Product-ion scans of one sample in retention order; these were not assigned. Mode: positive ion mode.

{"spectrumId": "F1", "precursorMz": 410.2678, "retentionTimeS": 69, "masses": [162.1093, 190.0347, 213.1156, 255.1154, 267.1157, 283.1779, 284.0039, 284.1650, 288.8501, 310.8341, 323.9596, 334.1158, 368.7816, 369.1802, 382.9123, 391.1282, 392.1070, 393.1467], "heights": [549, 555, 233, 215, 302, 1000, 448, 160, 501, 249, 172, 175, 313, 344, 680, 371, 263, 175]}

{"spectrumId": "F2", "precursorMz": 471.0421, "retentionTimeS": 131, "masses": [218.8968, 246.9499, 263.9597, 335.8969, 376.1156, 381.4282, 393.1164, 401.9320, 412.1480, 422.8354, 427.0334, 427.7464, 428.7408, 435.1188, 439.1816, 442.0532, 451.8970, 468.3972], "heights": [95, 1000, 91, 196, 91, 213, 175, 101, 202, 105, 143, 228, 124, 423, 166, 138, 163, 260]}

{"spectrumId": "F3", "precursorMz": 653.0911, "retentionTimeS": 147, "masses": [399.0882, 400.0928, 441.0927, 443.0431, 444.0710, 460.9069, 462.3117, 462.8945, 463.2932, 464.0784, 465.0872, 467.2370, 490.4327, 510.7046, 511.2179, 511.6540, 512.2614, 512.6255], "heights": [776, 284, 119, 1000, 314, 105, 100, 86, 119, 101, 76, 86, 82, 71, 211, 314, 103, 134]}

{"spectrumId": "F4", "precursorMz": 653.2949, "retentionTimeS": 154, "masses": [355.0654, 399.0751, 400.0578, 401.0464, 409.8660, 443.0396, 444.0378, 462.0611, 463.9395, 464.9772, 465.4165, 466.5106, 468.8396, 490.3137, 490.7011, 511.0701, 511.6642, 512.2157], "heights": [84, 572, 198, 92, 77, 1000, 260, 149, 100, 127, 102, 84, 84, 106, 119, 180, 415, 157]}

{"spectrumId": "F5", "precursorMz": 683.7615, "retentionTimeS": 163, "masses": [390.6905, 397.0420, 427.9392, 431.0013, 441.0324, 457.0283, 458.9970, 472.0761, 472.9902, 473.9665, 474.9884, 479.4923, 497.4584, 546.2352, 546.9649, 547.2798, 547.5685, 548.3304], "heights": [63, 69, 72, 109, 168, 114, 733, 69, 73, 1000, 884, 69, 89, 68, 128, 93, 106, 115]}

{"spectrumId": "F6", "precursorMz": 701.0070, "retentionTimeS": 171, "masses": [439.0224, 440.0512, 457.0134, 458.0262, 473.0104, 474.0758, 474.9899, 475.9890, 491.0154, 496.2128, 496.8924, 497.2992, 505.8650, 506.1551, 506.7393, 507.0466, 527.6709, 548.4008], "heights": [671, 206, 587, 166, 192, 147, 1000, 143, 386, 125, 154, 173, 128, 129, 293, 131, 313, 283]}

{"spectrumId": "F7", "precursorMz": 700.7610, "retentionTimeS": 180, "masses": [439.0044, 455.0528, 457.0568, 473.0525, 474.0376, 475.0221, 476.0195, 488.9828, 497.4221, 524.7476, 525.4874, 526.1383, 527.5436, 545.7755, 546.0840, 546.5057, 546.9352, 547.2396], "heights": [148, 141, 246, 1000, 558, 631, 224, 413, 106, 135, 185, 131, 127, 260, 284, 206, 127, 142]}

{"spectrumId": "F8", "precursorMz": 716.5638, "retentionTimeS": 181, "masses": [471.0279, 473.0445, 475.0859, 488.9894, 490.0668, 490.9692, 492.9686, 504.9215, 546.6799, 564.6791, 564.9286, 681.0156, 685.0225, 685.9775, 696.0005, 697.9738, 699.0416, 701.9514], "heights": [63, 124, 52, 1000, 390, 650, 235, 55, 55, 130, 101, 98, 191, 81, 60, 84, 189, 67]}

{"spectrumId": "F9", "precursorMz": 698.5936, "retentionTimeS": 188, "masses": [232.0250, 455.9940, 471.0120, 472.0439, 473.0023, 473.9930, 475.0338, 482.2682, 495.4240, 501.9907, 526.2186, 527.5853, 543.9899, 546.9623, 651.8979, 663.0745, 678.9802, 680.5247], "heights": [151, 175, 388, 260, 607, 481, 1000, 227, 272, 224, 157, 162, 152, 154, 179, 200, 154, 238]}

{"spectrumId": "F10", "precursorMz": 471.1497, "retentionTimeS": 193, "masses": [209.1780, 232.9906, 247.0188, 263.0219, 329.0602, 380.1156, 380.9281, 402.4281, 413.0538, 415.3966, 426.0225, 426.2256, 440.8334, 441.4300, 451.2759, 453.1313, 455.1508, 460.3350], "heights": [142, 156, 1000, 110, 251, 127, 211, 228, 414, 113, 117, 197, 143, 218, 287, 261, 274, 177]}

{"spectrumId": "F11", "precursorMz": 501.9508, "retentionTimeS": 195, "masses": [254.0842, 277.0125, 332.1783, 366.9031, 386.1165, 437.1786, 439.0574, 442.3241, 443.7096, 446.9606, 465.0269, 465.5551, 475.3630, 483.4286, 484.1035, 485.0292, 485.9440, 493.1481], "heights": [407, 1000, 369, 508, 779, 539, 888, 457, 376, 484, 807, 423, 631, 371, 724, 541, 651, 434]}

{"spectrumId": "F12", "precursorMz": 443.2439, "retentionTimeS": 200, "masses": [232.9887, 260.8587, 269.9933, 270.9988, 272.0122, 286.9678, 305.1473, 383.1299, 386.1159, 406.9077, 411.0842, 425.0616], "heights": [86, 45, 34, 1000, 138, 69, 38, 42, 37, 32, 32, 197]}

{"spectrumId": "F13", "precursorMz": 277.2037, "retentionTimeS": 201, "masses": [107.1466, 148.8919, 202.9595, 216.0534, 231.0195, 233.1466, 234.9323, 259.1156], "heights": [84, 78, 329, 176, 166, 214, 1000, 445]}

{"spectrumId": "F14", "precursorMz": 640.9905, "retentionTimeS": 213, "masses": [311.0843, 375.9284, 387.0494, 399.1194, 402.9918, 413.0218, 457.0101, 511.1473, 521.0778, 540.3656, 541.4008, 577.1180, 587.0724, 594.0229, 595.2075, 622.9055, 623.2775, 625.1652], "heights": [225, 360, 275, 245, 227, 244, 325, 340, 272, 394, 263, 563, 297, 231, 338, 1000, 386, 238]}

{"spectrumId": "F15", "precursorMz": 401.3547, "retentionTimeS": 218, "masses": [208.9959, 313.0323, 323.0175, 327.0031, 339.0128, 341.0612, 343.0093, 344.0229, 345.0307, 350.9972, 355.0550, 357.0484, 358.0441, 372.0122, 373.0140, 383.0176, 384.0251, 385.0084], "heights": [85, 114, 94, 115, 100, 293, 75, 157, 172, 96, 188, 115, 85, 352, 84, 1000, 123, 941]}

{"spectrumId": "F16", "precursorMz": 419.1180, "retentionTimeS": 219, "masses": [383.0400, 385.0584, 386.0500, 398.9907, 399.1733, 399.9926, 401.0402, 402.0556], "heights": [53, 168, 59, 63, 30, 91, 1000, 154]}

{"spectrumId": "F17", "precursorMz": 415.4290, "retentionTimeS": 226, "masses": [371.0737, 385.0261, 387.0318, 397.0073, 398.0070, 399.0153], "heights": [76, 117, 102, 1000, 240, 62]}

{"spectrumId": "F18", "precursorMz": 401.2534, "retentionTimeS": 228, "masses": [279.0315, 299.0989, 339.0563, 341.0435, 342.0343, 343.0469, 345.0176, 350.9616, 355.0032, 356.0110, 357.0165, 359.0542, 364.9640, 372.0030, 373.0331, 382.9963, 384.0317, 385.1041], "heights": [55, 121, 207, 354, 84, 68, 159, 118, 222, 60, 157, 121, 82, 100, 268, 1000, 140, 133]}

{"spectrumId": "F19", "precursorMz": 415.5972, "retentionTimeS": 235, "masses": [192.9678, 207.0512, 210.9929, 342.1473, 354.9665, 358.9989, 371.0242, 371.2085, 373.0798, 384.9722, 387.1219, 396.9950, 397.9717, 399.0393], "heights": [34, 91, 132, 35, 34, 41, 61, 41, 46, 158, 122, 1000, 268, 164]}

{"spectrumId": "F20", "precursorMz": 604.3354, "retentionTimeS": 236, "masses": [226.9870, 229.1013, 261.0711, 326.1416, 360.1297, 441.2113, 461.2044, 462.1794, 471.1176, 489.1667, 490.1252, 507.1361, 575.0038, 577.1575, 584.9522, 585.9474, 587.0153, 588.0131], "heights": [37, 47, 44, 110, 77, 40, 127, 53, 49, 1000, 324, 36, 84, 46, 53, 130, 151, 61]}

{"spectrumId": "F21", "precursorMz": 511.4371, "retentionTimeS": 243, "masses": [318.0383, 335.0636, 361.1528, 379.1539, 405.0251, 423.1393, 425.0532, 451.1004, 467.1834, 468.1542, 469.0470, 470.8698, 492.0442, 493.1647, 494.0697, 495.0762, 501.4285, 504.9597], "heights": [286, 312, 534, 321, 419, 417, 299, 258, 1000, 312, 315, 266, 476, 673, 878, 819, 254, 264]}

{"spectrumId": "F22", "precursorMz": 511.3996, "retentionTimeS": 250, "masses": [229.0538, 285.0292, 312.1566, 319.0632, 320.9905, 374.8343, 379.1153, 380.1007, 446.4622, 453.0060, 456.1161, 466.9883, 476.9521, 485.0139, 493.0779, 494.0665, 495.0030, 500.8343], "heights": [272, 280, 409, 525, 213, 206, 430, 241, 353, 301, 274, 534, 351, 573, 332, 511, 1000, 220]}

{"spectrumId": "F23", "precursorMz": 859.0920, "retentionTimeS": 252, "masses": [438.9734, 440.9635, 452.9424, 483.0438, 576.1973, 610.1639, 611.2233, 643.2401, 644.2225, 645.2469, 692.0784, 693.3503, 694.9294, 709.3221, 710.2271, 797.3465, 839.0659, 841.0425], "heights": [62, 157, 57, 60, 79, 93, 83, 642, 1000, 369, 51, 58, 64, 53, 124, 51, 84, 93]}

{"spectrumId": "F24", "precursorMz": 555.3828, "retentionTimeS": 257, "masses": [227.0232, 351.1467, 359.0807, 380.3152, 467.2040, 475.9798, 493.0954, 511.2079, 519.0765, 519.9610, 521.0413, 521.9658, 528.3032, 536.0042, 536.9799, 537.5421, 538.1234, 539.1963], "heights": [240, 261, 248, 348, 265, 330, 509, 1000, 240, 291, 261, 308, 269, 759, 360, 271, 242, 273]}

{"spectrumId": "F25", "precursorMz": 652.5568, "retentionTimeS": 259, "masses": [227.0844, 244.1050, 245.1212, 355.0117, 356.0105, 409.1187, 413.0245, 424.9951, 427.0401, 439.0956, 440.1609, 441.1851, 610.0122, 615.1667, 632.9799, 634.0392, 635.0193, 636.0123], "heights": [60, 704, 113, 133, 73, 58, 60, 47, 154, 53, 1000, 189, 66, 253, 192, 126, 229, 64]}

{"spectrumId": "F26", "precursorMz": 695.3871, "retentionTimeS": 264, "masses": [207.0930, 383.1074, 384.1186, 427.0830, 428.1284, 442.2330, 471.0698, 472.0534, 490.1357, 491.1520, 491.8542, 492.0702, 492.7634, 493.2474, 493.8681, 494.2273, 543.7458, 544.1119], "heights": [73, 175, 102, 1000, 204, 141, 531, 120, 99, 98, 168, 71, 95, 129, 79, 65, 170, 103]}

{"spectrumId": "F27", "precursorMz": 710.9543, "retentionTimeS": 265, "masses": [399.0403, 417.4907, 443.0508, 460.2806, 460.5434, 460.8968, 487.0200, 487.9904, 508.4398, 562.1498, 562.6035], "heights": [60, 30, 91, 77, 92, 104, 1000, 198, 34, 57, 48]}

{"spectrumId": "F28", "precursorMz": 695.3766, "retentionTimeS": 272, "masses": [332.1072, 427.1130, 439.0617, 439.9976, 441.0863, 442.0157, 469.0482, 470.0559, 471.0473, 472.0718, 490.8968, 492.4068, 492.7812, 493.1839, 543.5709, 543.9426, 659.1108, 676.9734], "heights": [193, 804, 396, 372, 753, 243, 456, 387, 1000, 343, 136, 158, 125, 164, 307, 151, 139, 299]}

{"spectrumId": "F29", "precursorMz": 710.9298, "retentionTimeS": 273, "masses": [401.0140, 427.0551, 443.0641, 455.0337, 456.0544, 457.0717, 460.8343, 486.0075, 486.9900, 487.9747, 495.0991, 499.9731, 562.5968, 579.0011, 597.9149, 690.9584, 691.9709, 692.9901], "heights": [90, 96, 84, 355, 113, 91, 72, 61, 1000, 237, 62, 82, 95, 252, 76, 150, 172, 82]}

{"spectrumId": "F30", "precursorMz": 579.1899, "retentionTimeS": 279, "masses": [369.0834, 371.0668, 383.0451, 385.0735, 386.0481, 517.0409, 520.0643, 533.0948, 535.0566, 536.0470, 551.0031, 560.9984, 562.0101, 563.0246], "heights": [85, 93, 48, 162, 47, 86, 43, 76, 379, 66, 70, 1000, 300, 68]}

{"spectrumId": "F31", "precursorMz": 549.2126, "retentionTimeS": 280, "masses": [194.9879, 326.9750, 341.0565, 341.9236, 342.9325, 355.0456, 461.0837, 471.0336, 489.0305, 490.0132, 502.9617, 505.0004, 515.9999, 517.0123, 518.0837, 531.0477, 532.1194, 533.0995], "heights": [230, 169, 410, 302, 291, 459, 301, 246, 1000, 396, 230, 279, 320, 648, 481, 922, 175, 293]}

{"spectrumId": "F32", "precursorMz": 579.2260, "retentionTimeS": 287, "masses": [369.0543, 371.0373, 382.9805, 385.0151, 503.0890, 517.0558, 518.0930, 533.0004, 533.9862, 535.0266, 536.0178, 536.9891, 542.9937, 551.0337, 560.0779, 561.0167, 562.0151, 562.9879], "heights": [81, 87, 77, 146, 68, 97, 83, 104, 62, 402, 104, 80, 62, 103, 90, 1000, 314, 130]}

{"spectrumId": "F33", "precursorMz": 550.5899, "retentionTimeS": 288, "masses": [209.0213, 301.0243, 327.9560, 343.0233, 344.0493, 345.0417, 489.9370, 491.0401, 505.0924, 507.1235, 508.9714, 515.0365, 516.9407, 518.0319, 518.9661, 530.9651, 533.0010, 534.0456], "heights": [79, 43, 132, 1000, 297, 47, 49, 117, 93, 60, 50, 55, 45, 46, 59, 96, 300, 67]}

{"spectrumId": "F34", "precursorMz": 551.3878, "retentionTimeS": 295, "masses": [209.0660, 326.1727, 328.0169, 343.0549, 344.0476, 356.9651, 419.0615, 489.0661, 491.0667, 505.0294, 511.0311, 519.0361, 520.1248, 531.9138, 532.1398, 533.0176, 534.0933, 535.0198], "heights": [129, 342, 137, 899, 281, 133, 110, 109, 227, 154, 105, 115, 105, 122, 139, 624, 211, 1000]}

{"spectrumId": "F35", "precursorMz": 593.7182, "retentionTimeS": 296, "masses": [369.1075, 385.0172, 387.0423, 399.0232, 509.0384, 510.0541, 510.9970, 517.0208, 532.9894, 534.0634, 535.0441, 549.0974, 551.0221, 551.9825, 552.9932, 559.0405, 575.0186, 577.0009], "heights": [93, 65, 203, 57, 627, 188, 48, 134, 379, 173, 198, 49, 700, 242, 46, 263, 235, 1000]}

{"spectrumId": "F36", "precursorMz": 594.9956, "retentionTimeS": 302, "masses": [383.0085, 385.0367, 387.0791, 401.0370, 509.0254, 532.9934, 534.0578, 535.0526, 549.0428, 550.9940, 552.0522, 553.0414, 559.0743, 565.0376, 575.0020, 576.0128, 577.0300, 578.0161], "heights": [102, 153, 349, 231, 171, 365, 113, 159, 113, 499, 222, 118, 170, 101, 475, 151, 1000, 255]}

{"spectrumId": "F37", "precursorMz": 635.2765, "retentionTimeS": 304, "masses": [231.0200, 394.9859, 397.0768, 407.0290, 409.0608, 425.0394, 426.0533, 427.0505, 574.9982, 599.1337, 601.0659, 605.0068, 607.0182, 615.0733, 615.9734, 617.0105, 618.0321, 619.0321], "heights": [49, 65, 49, 89, 71, 1000, 223, 201, 137, 70, 49, 91, 50, 74, 115, 606, 180, 250]}

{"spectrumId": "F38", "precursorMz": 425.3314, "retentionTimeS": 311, "masses": [184.9865, 200.9620, 214.9553, 215.9842, 217.0242, 230.9753, 232.0012, 232.9553, 392.9893, 394.0235, 395.0254, 409.0191], "heights": [54, 39, 106, 144, 49, 771, 93, 38, 1000, 203, 70, 49]}

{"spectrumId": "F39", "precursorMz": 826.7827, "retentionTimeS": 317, "masses": [391.1091, 407.0723, 409.0822, 421.0180, 423.0478, 425.0681, 426.0841, 427.0662, 428.0787, 441.0765, 612.9948, 617.0748, 631.0288, 791.0805, 806.0712, 807.0255, 808.0323, 809.1086], "heights": [36, 56, 119, 110, 51, 1000, 193, 377, 77, 127, 72, 57, 106, 55, 64, 272, 88, 144]}

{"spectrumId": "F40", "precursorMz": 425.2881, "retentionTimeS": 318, "masses": [214.9741, 216.0106, 217.0490, 230.9799, 231.9865, 233.0274, 393.0158, 394.0371, 406.9654, 409.0262], "heights": [71, 87, 41, 516, 88, 58, 1000, 235, 45, 248]}

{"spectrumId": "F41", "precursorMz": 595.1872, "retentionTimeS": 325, "masses": [195.0616, 209.0163, 385.0211, 387.0394, 401.0511, 511.0315, 512.0097, 535.0923, 550.9906, 551.9838, 553.0323, 553.7694, 559.0356, 560.0594, 576.0360, 577.0251, 578.0200, 579.0091], "heights": [405, 82, 188, 243, 230, 344, 159, 82, 125, 122, 644, 87, 203, 95, 273, 1000, 257, 131]}

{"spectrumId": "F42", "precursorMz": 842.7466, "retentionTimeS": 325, "masses": [425.0883, 440.9822, 650.9474], "heights": [108, 1000, 120]}

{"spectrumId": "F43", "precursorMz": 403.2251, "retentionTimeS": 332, "masses": [165.0325, 179.9780, 193.0424, 195.0376, 209.0096, 211.0100, 212.0033, 325.0185, 343.0219, 344.0775, 353.0250, 354.0684, 371.0151, 371.9916, 384.6736, 385.0232, 385.9319, 389.0969], "heights": [178, 53, 241, 914, 340, 1000, 79, 85, 448, 78, 56, 51, 615, 136, 57, 427, 85, 88]}

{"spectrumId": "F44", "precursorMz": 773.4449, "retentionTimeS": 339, "masses": [237.0579, 533.0004, 537.0784, 539.0874, 671.1412, 681.0915, 695.1115, 705.1014, 713.0802, 723.1230, 724.1321, 737.1901, 738.1652, 741.1040, 742.0404, 745.0701, 755.1144, 756.0886], "heights": [102, 46, 118, 58, 48, 46, 43, 44, 91, 97, 65, 210, 107, 266, 70, 59, 1000, 319]}

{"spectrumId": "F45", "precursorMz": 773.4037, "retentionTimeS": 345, "masses": [372.9851, 385.1060, 386.8790, 387.0766, 397.0712, 425.0217, 519.0657, 537.0677, 563.0745, 564.0508, 581.0110, 696.1124, 729.0572, 730.0112, 741.0482, 753.0107, 754.0633, 754.9875], "heights": [154, 178, 174, 212, 171, 250, 205, 260, 223, 301, 182, 231, 1000, 334, 203, 526, 697, 744]}

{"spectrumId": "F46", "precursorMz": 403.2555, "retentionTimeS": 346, "masses": [139.1746, 165.0354, 180.9964, 193.0231, 195.0693, 196.0392, 209.0146, 210.0212, 211.0233, 212.0118, 324.9981, 326.0160, 343.0641, 344.0006, 352.9706, 371.0190, 372.0425, 385.0150], "heights": [63, 193, 88, 323, 705, 90, 448, 88, 730, 58, 144, 101, 1000, 207, 102, 954, 136, 89]}

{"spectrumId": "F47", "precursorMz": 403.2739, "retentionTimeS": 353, "masses": [165.0693, 177.0532, 181.0267, 193.0727, 195.0462, 196.0057, 209.0156, 210.0661, 211.0515, 343.0409, 344.1086, 352.9810, 359.0494, 370.9943, 372.0456, 383.0432, 385.0360, 386.0017], "heights": [107, 68, 82, 289, 1000, 120, 891, 406, 708, 905, 181, 115, 78, 793, 140, 117, 444, 114]}

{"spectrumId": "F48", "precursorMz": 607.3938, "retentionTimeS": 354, "masses": [381.0317, 382.0227, 385.0274, 399.0528, 400.0236, 401.0388, 546.9972, 549.0255, 559.0010, 563.0601, 565.0458, 567.0157, 572.9955, 579.0157, 588.0565, 589.0056, 589.9928, 590.9764], "heights": [243, 88, 94, 330, 76, 110, 101, 335, 101, 98, 80, 100, 91, 82, 81, 1000, 337, 635]}

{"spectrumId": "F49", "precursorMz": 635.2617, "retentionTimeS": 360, "masses": [216.0084, 407.0721, 423.0297, 424.0278, 425.0382, 426.0206, 441.0010, 442.0859, 443.0368, 584.9914, 602.9633, 604.0411, 615.9953, 616.9748, 618.0129, 619.0389], "heights": [35, 62, 484, 1000, 548, 128, 130, 47, 68, 40, 157, 78, 52, 318, 107, 52]}

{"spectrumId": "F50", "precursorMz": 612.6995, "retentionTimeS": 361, "masses": [195.0526, 209.0515, 211.0420, 385.0540, 387.0034, 389.1373, 401.0436, 403.0451, 419.0291, 420.0706, 545.1244, 551.0347, 577.0763, 579.0254, 593.0159, 594.0264, 595.0213, 596.0106], "heights": [660, 188, 84, 77, 64, 64, 683, 250, 181, 53, 98, 56, 64, 178, 435, 91, 1000, 256]}

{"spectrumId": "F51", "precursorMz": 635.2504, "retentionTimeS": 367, "masses": [407.0389, 423.0457, 424.0338, 425.0414, 426.0514, 440.9891, 601.0239, 602.9788, 605.0205, 616.0590, 617.0151, 618.0336, 619.0364], "heights": [66, 654, 1000, 437, 95, 65, 45, 68, 31, 52, 354, 150, 132]}

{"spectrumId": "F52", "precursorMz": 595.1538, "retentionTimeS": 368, "masses": [195.0462, 208.9996, 359.0709, 385.0424, 386.0466, 387.0888, 388.0539, 401.0283, 402.0326, 403.0236, 535.0540, 561.1257, 563.0436, 575.0516, 576.0629, 577.0182, 578.0310, 579.0907], "heights": [548, 380, 127, 139, 141, 878, 184, 974, 302, 275, 238, 153, 153, 177, 151, 1000, 326, 146]}

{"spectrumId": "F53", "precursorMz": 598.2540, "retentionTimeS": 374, "masses": [296.0407, 327.0739, 328.0437, 358.0050, 403.0466, 424.1252, 442.0672, 443.0972, 464.0789, 465.0809, 466.0962, 482.9772, 483.9962, 549.9283, 563.0553, 579.0262, 580.0920, 581.0326], "heights": [139, 167, 66, 68, 62, 228, 246, 86, 73, 1000, 224, 586, 69, 59, 61, 91, 234, 184]}

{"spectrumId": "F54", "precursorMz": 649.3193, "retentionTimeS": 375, "masses": [215.0254, 217.0438, 231.0178, 247.0306, 422.9919, 424.0507, 425.0478, 425.9985, 438.9988, 440.0163, 457.0705, 616.9629, 630.9847], "heights": [64, 50, 51, 49, 1000, 349, 168, 36, 44, 70, 41, 212, 56]}

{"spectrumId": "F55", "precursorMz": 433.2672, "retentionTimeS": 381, "masses": [313.0504, 345.0817, 359.0394, 359.9757, 373.0516, 374.0699, 390.6569, 391.0263, 391.3911, 391.7891, 415.0323, 416.0116], "heights": [66, 30, 1000, 193, 259, 47, 83, 271, 76, 84, 324, 93]}

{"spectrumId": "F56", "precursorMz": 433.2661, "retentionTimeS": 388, "masses": [313.0964, 345.0062, 359.0443, 360.0011, 373.0773, 390.6739, 391.0490, 392.0199, 401.0152, 415.0358, 416.0573], "heights": [66, 50, 1000, 274, 311, 147, 264, 71, 35, 298, 81]}

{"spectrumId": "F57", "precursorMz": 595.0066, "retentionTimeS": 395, "masses": [195.0580, 209.0254, 385.0603, 386.0528, 387.0296, 399.0124, 401.0570, 403.0322, 521.0541, 535.0314, 545.0498, 551.0519, 553.0884, 562.9811, 575.0276, 576.0003, 576.9954, 578.0326], "heights": [185, 258, 213, 176, 675, 132, 679, 172, 122, 142, 173, 154, 146, 120, 1000, 350, 732, 289]}

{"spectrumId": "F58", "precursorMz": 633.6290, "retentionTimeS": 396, "masses": [400.0533, 401.0763, 407.0809, 409.0681, 423.0778, 424.0534, 425.0526, 439.0916, 441.0526, 549.0602, 561.0579, 562.0383, 573.0953, 591.1090, 601.0750, 615.0732, 616.0684, 617.0150], "heights": [297, 400, 138, 157, 554, 1000, 519, 180, 183, 165, 169, 391, 257, 178, 271, 754, 224, 397]}

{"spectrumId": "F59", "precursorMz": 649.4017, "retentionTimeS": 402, "masses": [261.0981, 407.0174, 423.0548, 423.9996, 425.0331, 426.1066, 616.9877, 618.0032], "heights": [40, 46, 1000, 849, 289, 34, 211, 103]}

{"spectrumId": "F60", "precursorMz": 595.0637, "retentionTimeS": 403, "masses": [195.0485, 209.0172, 351.0423, 357.0158, 369.0744, 370.0557, 385.0887, 386.0842, 387.0426, 388.0724, 389.0578, 401.0177, 535.0569, 545.0863, 553.1052, 563.0280, 577.0190, 578.0054], "heights": [519, 136, 112, 118, 390, 94, 97, 106, 1000, 178, 86, 263, 135, 116, 84, 84, 481, 167]}

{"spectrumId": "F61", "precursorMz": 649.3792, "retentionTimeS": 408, "masses": [231.0243, 407.0342, 411.0441, 423.0482, 424.0100, 425.0328, 439.9709, 441.0342, 442.0432, 454.9727, 456.0104, 457.0095, 599.9618, 617.0031, 617.9647, 631.0283, 632.0274, 633.0103], "heights": [42, 93, 49, 1000, 814, 354, 97, 50, 43, 89, 45, 82, 45, 370, 106, 220, 88, 84]}

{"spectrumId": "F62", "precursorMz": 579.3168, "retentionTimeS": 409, "masses": [341.0368, 357.0559, 368.0396, 369.0990, 383.0568, 384.0793, 385.0360, 386.0281, 387.0482, 388.0629, 505.0864, 506.0920, 519.0527, 537.0341, 538.0327, 547.0634, 561.0425, 563.0778], "heights": [48, 166, 50, 58, 98, 54, 648, 228, 689, 109, 185, 87, 86, 1000, 244, 84, 144, 54]}

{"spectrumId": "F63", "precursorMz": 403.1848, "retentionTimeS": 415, "masses": [195.0445, 196.0078, 208.0583, 209.0179, 210.0231, 343.0012, 361.0468, 385.0065], "heights": [406, 54, 160, 1000, 84, 50, 57, 73]}

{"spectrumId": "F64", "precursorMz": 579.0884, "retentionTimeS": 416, "masses": [195.0690, 341.0339, 345.0386, 357.0295, 368.0307, 370.0811, 384.9927, 386.0175, 387.0268, 388.0258, 505.0128, 519.0770, 521.1027, 537.0740, 547.0111, 548.0657, 561.0560, 562.0208], "heights": [64, 69, 146, 153, 90, 65, 970, 403, 1000, 175, 94, 139, 74, 172, 172, 95, 217, 104]}

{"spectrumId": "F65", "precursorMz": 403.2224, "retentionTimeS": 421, "masses": [165.0927, 193.0417, 195.0553, 208.0324, 209.0153, 210.0076, 211.0394, 324.9927, 343.0630, 344.0826, 353.0413, 371.0314, 372.0520, 385.0345, 386.0633], "heights": [147, 231, 303, 61, 413, 39, 301, 83, 225, 49, 33, 1000, 203, 205, 48]}

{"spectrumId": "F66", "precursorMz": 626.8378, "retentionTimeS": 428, "masses": [385.0543, 401.0562, 417.0633, 551.0626, 552.0587, 561.0107, 563.0109, 565.1006, 575.0076, 577.0907, 593.0252, 594.0295, 595.0059, 596.0366, 607.0428, 607.9273, 609.0260, 610.0092], "heights": [80, 199, 355, 298, 114, 125, 75, 85, 106, 72, 546, 221, 296, 89, 171, 68, 1000, 288]}

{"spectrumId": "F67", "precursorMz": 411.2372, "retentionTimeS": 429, "masses": [185.0227, 214.9944, 216.0038, 217.0012, 218.0378, 219.0578, 379.0211, 380.0182, 381.0089], "heights": [91, 736, 259, 426, 53, 61, 1000, 217, 42]}

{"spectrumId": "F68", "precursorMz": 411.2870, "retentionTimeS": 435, "masses": [184.9975, 186.0133, 186.9953, 201.0075, 215.0339, 216.0071, 216.9767, 217.9857, 379.0630], "heights": [578, 33, 42, 193, 392, 1000, 506, 62, 101]}

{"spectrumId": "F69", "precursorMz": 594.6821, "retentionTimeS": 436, "masses": [341.0263, 385.0699, 387.1096, 399.0634, 401.0580, 403.0536, 494.0623, 533.0413, 535.0576, 545.0255, 546.0052, 551.0348, 559.0166, 563.0399, 575.0341, 576.0105, 576.9900, 578.0443], "heights": [158, 489, 222, 194, 637, 242, 236, 162, 171, 1000, 261, 348, 231, 208, 527, 171, 656, 224]}

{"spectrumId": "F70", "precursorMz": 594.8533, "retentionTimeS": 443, "masses": [209.0312, 383.0240, 385.0670, 387.0762, 399.0294, 401.0385, 403.0818, 535.1132, 545.0360, 545.9982, 551.0499, 559.0001, 560.9368, 563.0167, 575.0148, 576.0224, 577.0496, 578.0799], "heights": [191, 187, 538, 285, 244, 865, 229, 188, 1000, 246, 699, 265, 241, 289, 681, 238, 924, 300]}

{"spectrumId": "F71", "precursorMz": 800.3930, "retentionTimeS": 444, "masses": [343.0472, 385.0624, 411.0745, 412.1151, 501.0159, 533.0750, 549.0580, 551.0774, 575.0339, 589.0067, 591.0179, 593.0184, 607.0118, 741.0513, 759.0676, 781.0426, 782.0676, 783.0249], "heights": [193, 64, 921, 117, 105, 117, 189, 107, 331, 91, 136, 109, 74, 243, 1000, 199, 129, 315]}

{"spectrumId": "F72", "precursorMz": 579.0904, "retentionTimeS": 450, "masses": [355.0790, 357.0687, 367.1096, 369.0865, 383.0695, 385.0576, 386.0585, 387.0617, 505.0495, 519.1027, 527.0405, 529.0782, 537.0914, 545.0344, 546.0498, 547.0063, 561.0417, 562.0060], "heights": [177, 179, 127, 216, 234, 1000, 230, 411, 155, 132, 136, 126, 206, 610, 220, 224, 519, 143]}

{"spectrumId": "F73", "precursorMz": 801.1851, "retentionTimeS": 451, "masses": [411.0832, 551.0968, 573.0657, 575.0308, 589.0642, 591.0475, 593.0946, 605.0487, 607.0201, 608.0406, 741.1162, 759.0425, 767.0400, 768.0364, 769.0402, 781.0765, 782.0875, 783.0470], "heights": [263, 175, 250, 237, 208, 582, 198, 248, 363, 177, 194, 549, 312, 230, 355, 1000, 401, 753]}

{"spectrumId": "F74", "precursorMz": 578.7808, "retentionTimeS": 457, "masses": [343.0374, 345.0635, 367.0662, 369.0534, 383.0447, 385.0632, 386.0867, 387.0659, 505.0850, 519.0615, 529.0173, 537.0651, 545.0332, 547.0342, 548.0507, 559.0286, 561.0316, 561.9916], "heights": [243, 103, 131, 355, 168, 615, 99, 545, 130, 214, 312, 113, 101, 560, 101, 151, 1000, 218]}

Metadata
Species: Fungi
Mass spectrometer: amaZon X
Preparation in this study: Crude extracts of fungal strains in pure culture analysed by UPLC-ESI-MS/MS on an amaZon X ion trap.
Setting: root endosphere isolate
Material: crude extract of pure fungal culture
Method: UPLC-ESI-MS/MS, amaZon X
Title: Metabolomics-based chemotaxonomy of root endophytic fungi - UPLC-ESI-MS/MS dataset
